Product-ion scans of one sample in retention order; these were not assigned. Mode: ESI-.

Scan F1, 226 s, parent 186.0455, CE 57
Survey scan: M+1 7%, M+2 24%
186.0455	100
114.0245	70
115.0208	34
74.0247	9
99.9256	4
101.0077	3
71.0138	3
75.0277	3

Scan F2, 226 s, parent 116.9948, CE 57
73.0295	100
99.0088	9

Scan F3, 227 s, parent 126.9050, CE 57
126.9049	100
67.7141	2
61.0915	1
58.6616	1
52.5463	1

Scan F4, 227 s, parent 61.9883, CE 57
61.9883	100

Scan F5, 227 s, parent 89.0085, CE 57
71.0139	100
87.0088	75

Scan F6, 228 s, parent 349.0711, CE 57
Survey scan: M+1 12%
117.0193	100
101.9236	31
73.0291	31
186.8857	31
113.1367	29
57.0342	29
60.0046	27
127.0723	27

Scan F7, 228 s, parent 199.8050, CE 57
199.8051	100
162.8392	81
164.8361	74
99.9259	4

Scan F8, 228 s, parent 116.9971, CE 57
73.0295	100
99.0088	9

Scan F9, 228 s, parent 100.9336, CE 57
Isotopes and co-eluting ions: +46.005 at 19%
100.9334	100
60.0520	20

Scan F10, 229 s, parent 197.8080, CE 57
162.8392	100
197.8081	69
160.8421	38

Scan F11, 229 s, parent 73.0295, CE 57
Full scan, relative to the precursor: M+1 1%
73.0295	100
60.9051	1

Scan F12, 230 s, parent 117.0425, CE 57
73.0295	100
99.0087	10

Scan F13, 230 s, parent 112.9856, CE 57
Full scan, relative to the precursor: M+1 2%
68.9958	100

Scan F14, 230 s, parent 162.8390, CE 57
162.8392	100
118.9927	14
92.9958	8
142.9924	2
61.0375	1
99.0087	1
106.8878	1

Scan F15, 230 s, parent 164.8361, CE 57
164.8362	100
116.9950	4
81.3909	3
137.2361	3
154.7290	3
150.9636	3
67.1565	3
68.3329	3

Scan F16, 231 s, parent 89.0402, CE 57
71.0138	100
87.0088	90

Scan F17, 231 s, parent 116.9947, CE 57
73.0295	100
99.0088	10

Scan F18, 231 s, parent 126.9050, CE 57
126.9049	100
96.2997	1
107.7415	1
50.1717	1

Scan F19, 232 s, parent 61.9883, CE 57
61.9883	100

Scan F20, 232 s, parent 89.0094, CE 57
71.0139	100
87.0087	74

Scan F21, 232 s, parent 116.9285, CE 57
73.0295	100
99.0089	10

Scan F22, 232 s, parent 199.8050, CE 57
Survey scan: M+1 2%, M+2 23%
199.8051	100
162.8391	93
164.8361	85
99.9256	5

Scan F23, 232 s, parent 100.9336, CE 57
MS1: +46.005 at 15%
100.9336	100
95.4161	24

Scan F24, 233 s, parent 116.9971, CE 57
73.0295	100
99.0088	9

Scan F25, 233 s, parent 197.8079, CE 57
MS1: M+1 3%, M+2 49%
162.8391	100
197.8080	67
160.8421	38

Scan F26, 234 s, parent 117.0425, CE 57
73.0295	100
99.0087	10

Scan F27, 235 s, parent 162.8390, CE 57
162.8391	100
118.9926	10
92.9957	5
142.9930	2
118.9245	1

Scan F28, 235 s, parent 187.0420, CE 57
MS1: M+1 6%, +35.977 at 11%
187.0419	100
115.0208	66
141.8684	10
159.8786	6
116.9958	6
61.9882	4
71.0138	4

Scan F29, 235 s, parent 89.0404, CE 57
71.0139	100
87.0088	61
60.0555	23

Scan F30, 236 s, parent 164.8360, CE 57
164.8362	100
116.9703	4

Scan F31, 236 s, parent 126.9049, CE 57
126.9050	100
55.9729	1

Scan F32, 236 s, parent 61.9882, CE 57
61.9883	100

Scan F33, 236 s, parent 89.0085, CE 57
71.0139	100
87.0086	46
84.0012	27

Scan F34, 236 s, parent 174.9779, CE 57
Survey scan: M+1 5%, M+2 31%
117.0193	100
73.0296	40
154.9915	4

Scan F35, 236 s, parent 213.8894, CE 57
157.8631	100
125.8732	74
99.9258	6
125.8279	5
149.0238	5
83.9968	5

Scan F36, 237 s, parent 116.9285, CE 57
73.0295	100
99.0087	9

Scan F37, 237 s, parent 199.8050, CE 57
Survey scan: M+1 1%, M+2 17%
199.8051	100
162.8391	78
164.8361	74
99.9257	4

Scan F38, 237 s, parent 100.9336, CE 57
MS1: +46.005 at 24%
100.9334	100
82.9421	22

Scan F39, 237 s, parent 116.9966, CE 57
73.0295	100
99.0088	10

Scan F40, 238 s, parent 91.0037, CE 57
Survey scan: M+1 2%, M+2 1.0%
67.6696	100

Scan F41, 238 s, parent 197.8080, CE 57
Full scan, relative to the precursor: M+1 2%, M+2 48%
162.8392	100
197.8080	75
160.8421	35

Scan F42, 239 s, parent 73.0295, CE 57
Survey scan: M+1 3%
73.0294	100
64.1541	4

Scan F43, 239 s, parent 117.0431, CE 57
73.0295	100
99.0088	9
99.9257	4

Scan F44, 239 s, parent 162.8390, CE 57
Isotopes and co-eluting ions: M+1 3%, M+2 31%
162.8391	100
118.9926	9
92.9959	8
142.9926	3
84.0000	1
54.9429	1

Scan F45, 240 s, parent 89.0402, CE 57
71.0138	100
87.0088	81

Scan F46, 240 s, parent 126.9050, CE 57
126.9050	100
89.7049	2
119.3514	1
57.7159	1
69.5576	1

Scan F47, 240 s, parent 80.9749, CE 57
74.0620	100

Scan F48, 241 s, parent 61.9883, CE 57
61.9883	100

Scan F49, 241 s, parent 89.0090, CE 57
71.0139	100
87.0088	55
72.9930	16

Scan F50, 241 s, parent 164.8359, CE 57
164.8361	100
116.9957	5
66.9317	4

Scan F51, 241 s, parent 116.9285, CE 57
73.0295	100
116.9285	10
99.0087	10
99.9259	7

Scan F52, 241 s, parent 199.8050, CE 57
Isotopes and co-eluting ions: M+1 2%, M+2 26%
199.8051	100
162.8391	92
164.8361	83

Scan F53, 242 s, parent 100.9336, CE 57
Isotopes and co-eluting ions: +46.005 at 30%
100.9336	100
81.0402	22

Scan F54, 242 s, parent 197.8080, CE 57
162.8391	100
197.8080	89
160.8421	38

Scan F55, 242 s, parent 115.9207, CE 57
115.9206	100
99.9258	78

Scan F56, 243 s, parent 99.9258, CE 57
99.9258	100
79.4603	4
63.1515	4
71.0988	3
50.4843	3

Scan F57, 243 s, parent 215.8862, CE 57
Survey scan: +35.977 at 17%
159.8600	100
127.8702	76
194.7928	8
92.5202	7
77.6391	7
67.1461	7
64.6897	7

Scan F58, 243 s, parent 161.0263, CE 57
116.9285	100
115.0205	90
99.9260	31
142.9247	17
145.1299	8
126.8592	7
120.9907	6
55.9588	6

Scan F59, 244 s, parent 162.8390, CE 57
162.8391	100
118.9925	10
92.9959	7
142.9925	3
55.0181	1

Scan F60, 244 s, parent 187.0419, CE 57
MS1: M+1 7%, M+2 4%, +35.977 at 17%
187.0418	100
115.0207	84
141.8676	16
159.8786	12
116.9956	11
61.9881	6
92.9959	6
166.9921	5
58.0269	3
99.9260	3

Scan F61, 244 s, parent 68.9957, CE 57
68.9958	100

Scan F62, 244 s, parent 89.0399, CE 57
71.0137	100
87.0088	78

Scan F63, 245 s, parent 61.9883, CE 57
61.9883	100

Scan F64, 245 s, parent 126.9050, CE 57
126.9049	100
72.0526	1
74.5753	1

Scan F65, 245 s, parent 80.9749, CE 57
60.8238	100
54.0702	97
63.0043	88

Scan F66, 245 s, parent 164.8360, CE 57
164.8362	100
121.0302	4
51.2552	3
67.7364	3
90.0526	3

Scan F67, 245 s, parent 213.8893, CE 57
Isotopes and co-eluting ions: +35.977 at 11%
157.8630	100
125.8731	71
202.2238	4

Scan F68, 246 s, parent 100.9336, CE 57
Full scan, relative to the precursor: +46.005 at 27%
100.9334	100
79.9462	26
94.8765	23

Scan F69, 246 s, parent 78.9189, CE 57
78.9189	100
78.9589	1

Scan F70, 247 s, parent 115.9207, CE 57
115.9206	100
99.9258	78

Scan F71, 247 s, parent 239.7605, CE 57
160.8422	100
239.7607	33
78.9191	10
158.8455	6

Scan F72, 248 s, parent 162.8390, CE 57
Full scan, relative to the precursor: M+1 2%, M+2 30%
162.8392	100
118.9927	14
92.9955	9
80.9165	6
142.9927	4
83.9972	2

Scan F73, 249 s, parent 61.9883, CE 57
61.9882	100

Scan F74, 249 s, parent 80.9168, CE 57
80.9169	100

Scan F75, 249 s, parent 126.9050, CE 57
126.9049	100
113.1472	2
83.9993	1

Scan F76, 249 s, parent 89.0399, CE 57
71.0138	100
87.0090	91
65.9187	30
79.8724	26

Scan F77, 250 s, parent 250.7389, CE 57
250.7390	100
78.9189	77
80.9168	69
116.9964	5

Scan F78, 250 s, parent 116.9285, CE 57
73.0295	100
116.9285	31
99.9258	26
99.0090	8

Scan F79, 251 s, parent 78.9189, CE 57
78.9189	100

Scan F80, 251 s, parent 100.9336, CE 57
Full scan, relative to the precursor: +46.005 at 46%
100.9335	100
53.5350	29
62.4292	28
90.8116	28
53.5179	27
64.5426	25

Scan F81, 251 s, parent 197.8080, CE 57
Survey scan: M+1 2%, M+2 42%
162.8391	100
197.8079	70
160.8421	36
154.0703	7

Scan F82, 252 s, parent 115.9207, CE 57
99.9258	100
115.9206	99
65.3328	5
54.5253	4
68.4344	4

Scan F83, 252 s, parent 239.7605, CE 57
160.8422	100
239.7606	27
78.9188	12
158.8470	6

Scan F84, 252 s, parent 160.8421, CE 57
160.8422	100
142.9249	4

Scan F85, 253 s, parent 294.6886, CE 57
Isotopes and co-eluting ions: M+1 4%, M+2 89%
294.6883	100
78.9189	81
80.9168	51

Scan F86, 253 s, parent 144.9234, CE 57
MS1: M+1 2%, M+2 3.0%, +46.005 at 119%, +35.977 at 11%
115.9206	100
80.9959	18
78.9186	13
104.9955	13

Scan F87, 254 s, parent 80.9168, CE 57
80.9168	100

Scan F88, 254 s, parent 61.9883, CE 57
61.9883	100

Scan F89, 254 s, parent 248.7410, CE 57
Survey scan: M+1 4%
78.9188	100
248.7415	75
80.9167	7

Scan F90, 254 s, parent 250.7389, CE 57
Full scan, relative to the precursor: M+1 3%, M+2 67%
250.7391	100
78.9189	63
80.9168	53

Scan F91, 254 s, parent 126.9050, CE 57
126.9049	100
85.0210	2
75.9118	1
115.0191	1
83.9969	1
57.9279	1

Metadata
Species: Homo sapiens
Acquired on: Thermo Q Exactive HF hybrid Orbitrap
Sample: material: A549 cells; treatment: mock infection (DMEM only); strain: A549; time: 4 days; genotype: Human
Dataset: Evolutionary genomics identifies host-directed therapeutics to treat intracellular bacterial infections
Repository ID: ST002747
